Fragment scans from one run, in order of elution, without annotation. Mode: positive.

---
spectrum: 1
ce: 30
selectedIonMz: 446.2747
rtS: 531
mz_array: [88.1120,115.0592,179.9113,200.9428,214.8857,361.9979,391.7616,397.0991]
intensity_array: [100,66,74,73,68,77,67,77]

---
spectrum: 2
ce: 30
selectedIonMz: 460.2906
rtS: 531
mz_array: [86.1154,88.1120,150.9878,159.0651,383.3160]
intensity_array: [36,45,38,100,58]

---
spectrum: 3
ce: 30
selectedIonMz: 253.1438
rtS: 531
mz_array: [98.0909,100.3702,102.6959,104.3687,189.1269]
intensity_array: [83,78,74,100,80]

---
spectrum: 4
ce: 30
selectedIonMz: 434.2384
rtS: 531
mz_array: [88.1120,90.8978,123.1156,127.9414,150.0557,199.0888,260.7815,369.3621,430.9421]
intensity_array: [100,49,48,46,52,54,49,53,49]

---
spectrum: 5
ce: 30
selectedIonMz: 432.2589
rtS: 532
mz_array: [57.9680,88.1121,89.2601,155.5149,164.5737]
intensity_array: [34,100,34,34,35]

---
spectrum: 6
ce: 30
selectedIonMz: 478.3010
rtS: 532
mz_array: [52.6936,70.5681,78.7601,79.6865,88.1119,105.7750,122.7133,157.2715,159.3243,232.5878]
intensity_array: [30,30,34,30,100,37,29,31,29,33]

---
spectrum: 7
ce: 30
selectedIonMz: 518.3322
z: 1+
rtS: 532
mz_array: [83.4113,140.9307,156.0216,156.6178,163.5298,197.9264]
intensity_array: [89,92,96,90,89,100]

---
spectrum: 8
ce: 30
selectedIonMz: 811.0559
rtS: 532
mz_array: [86.0965,135.9666,139.0240,184.0731,185.0765,186.0781,187.0817,490.3324,524.3160,566.2922,631.4564]
intensity_array: [11,6,7,100,21,14,8,10,10,8,12]

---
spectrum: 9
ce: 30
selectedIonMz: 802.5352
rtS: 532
mz_array: [86.0965,146.9814,184.0731,619.4680,743.4640,802.5399]
intensity_array: [32,79,85,100,29,16]

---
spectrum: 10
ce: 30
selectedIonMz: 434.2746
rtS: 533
mz_array: [59.5961,88.1118,112.5640,336.2669]
intensity_array: [65,100,64,65]

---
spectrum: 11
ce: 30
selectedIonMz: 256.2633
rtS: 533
mz_array: [51.3703,55.6022,57.8411,81.1817,256.2643]
intensity_array: [18,17,17,18,100]

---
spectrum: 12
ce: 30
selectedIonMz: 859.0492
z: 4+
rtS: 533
mz_array: [859.0555,3022.1072]
intensity_array: [100,19]

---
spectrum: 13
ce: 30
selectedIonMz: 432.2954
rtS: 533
mz_array: [88.1114,119.0853,161.8958,227.7599,273.1764,312.6900,316.3358,316.9307]
intensity_array: [100,52,46,40,40,50,50,48]

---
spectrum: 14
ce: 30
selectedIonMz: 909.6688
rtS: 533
mz_array: [184.0731,242.7545,300.0156,301.0135,489.8432,490.3279,524.3144]
intensity_array: [100,5,11,18,6,9,17]

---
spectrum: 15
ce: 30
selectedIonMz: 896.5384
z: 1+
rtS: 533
mz_array: [146.9819,184.0740,296.8838,359.6658,365.9684,631.4670,632.4822,755.4655,814.5360]
intensity_array: [36,24,19,14,13,100,21,50,36]

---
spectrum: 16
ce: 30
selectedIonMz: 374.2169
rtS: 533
mz_array: [74.0965,88.1120,102.1273,119.1552,328.2635]
intensity_array: [54,100,52,50,58]

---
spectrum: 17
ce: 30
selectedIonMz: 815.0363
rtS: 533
mz_array: [86.0963,91.0539,95.0853,107.0852,109.1006,119.0852,121.1009,131.0850,135.1167,146.9816,147.9849,184.0730,325.2735,326.2781,453.2373,487.2212,488.2250,490.3299,609.4872,610.4902,631.4692,632.4728,755.2879,755.4620,756.4633]
intensity_array: [25,1,2,1,2,1,2,1,2,69,1,14,7,2,1,5,1,1,11,5,100,47,1,27,14]

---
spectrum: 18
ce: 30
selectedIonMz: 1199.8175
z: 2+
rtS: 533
mz_array: [175.4583,184.0731,198.9442,309.8356,411.0911,479.4900,524.3094,631.4736,632.4872,755.4650,756.4593,814.5458,815.5311,855.1929]
intensity_array: [12,100,12,11,11,11,17,19,13,19,14,20,25,12]

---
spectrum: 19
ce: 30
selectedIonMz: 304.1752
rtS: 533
mz_array: [97.5598,247.4480,262.6360]
intensity_array: [100,90,93]

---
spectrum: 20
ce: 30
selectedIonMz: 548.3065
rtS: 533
mz_array: [58.6613,63.0295,88.1117,89.4669,97.9349]
intensity_array: [71,94,100,82,72]

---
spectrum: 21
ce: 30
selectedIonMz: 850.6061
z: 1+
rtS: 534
mz_array: [125.0003,184.0732,792.5505]
intensity_array: [1,100,6]

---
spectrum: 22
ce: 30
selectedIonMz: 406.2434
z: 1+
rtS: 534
mz_array: [58.7477,99.4421,254.9656,331.7580]
intensity_array: [100,99,98,92]

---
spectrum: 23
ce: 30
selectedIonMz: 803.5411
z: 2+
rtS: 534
mz_array: [184.0731,217.1300,490.3300,525.3187,620.4785,621.4738,631.4736,632.4774,744.4740,751.6781,755.4611,792.5591,803.5421,814.5387,815.5347,1090.9689,1362.0490]
intensity_array: [100,3,5,5,16,4,9,4,5,3,5,4,7,6,4,3,4]

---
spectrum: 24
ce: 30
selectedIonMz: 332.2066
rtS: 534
mz_array: [51.6055,55.4130,95.5236,274.9782]
intensity_array: [82,80,100,91]

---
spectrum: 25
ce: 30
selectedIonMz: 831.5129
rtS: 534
mz_array: [124.9996,184.0732,185.0766]
intensity_array: [2,100,11]

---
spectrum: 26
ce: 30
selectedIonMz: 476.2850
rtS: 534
mz_array: [96.4479,110.3633,123.4298,126.8298]
intensity_array: [100,86,99,87]

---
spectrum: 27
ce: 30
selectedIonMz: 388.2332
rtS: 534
mz_array: [88.1121,96.4749,148.3593,210.6633]
intensity_array: [100,29,24,34]

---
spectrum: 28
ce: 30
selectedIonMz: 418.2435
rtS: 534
mz_array: [65.1381,68.0723,140.7363,193.0297,197.2229]
intensity_array: [96,92,100,100,95]

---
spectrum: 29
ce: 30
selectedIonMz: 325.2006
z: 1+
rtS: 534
mz_array: [50.9416,57.0230,123.0800,226.8683,303.6959]
intensity_array: [65,68,100,80,72]

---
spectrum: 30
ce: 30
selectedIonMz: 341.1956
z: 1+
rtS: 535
mz_array: [59.8328,65.3298,88.7612,98.8804,305.2446,307.6138]
intensity_array: [88,94,87,100,85,83]

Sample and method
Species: Caenorhabditis elegans
MS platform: Thermo Orbitrap ID-X Tribrid
Study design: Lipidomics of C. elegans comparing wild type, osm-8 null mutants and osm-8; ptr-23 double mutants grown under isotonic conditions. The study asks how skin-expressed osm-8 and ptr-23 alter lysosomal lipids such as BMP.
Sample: material: whole worms (day 1 adults); method: positive mode lipidomics, C18; time: day 1 adult; genotype: osm-8(dr170) mutant; medium: NGM plates with OP50, 51 mM NaCl
Dataset: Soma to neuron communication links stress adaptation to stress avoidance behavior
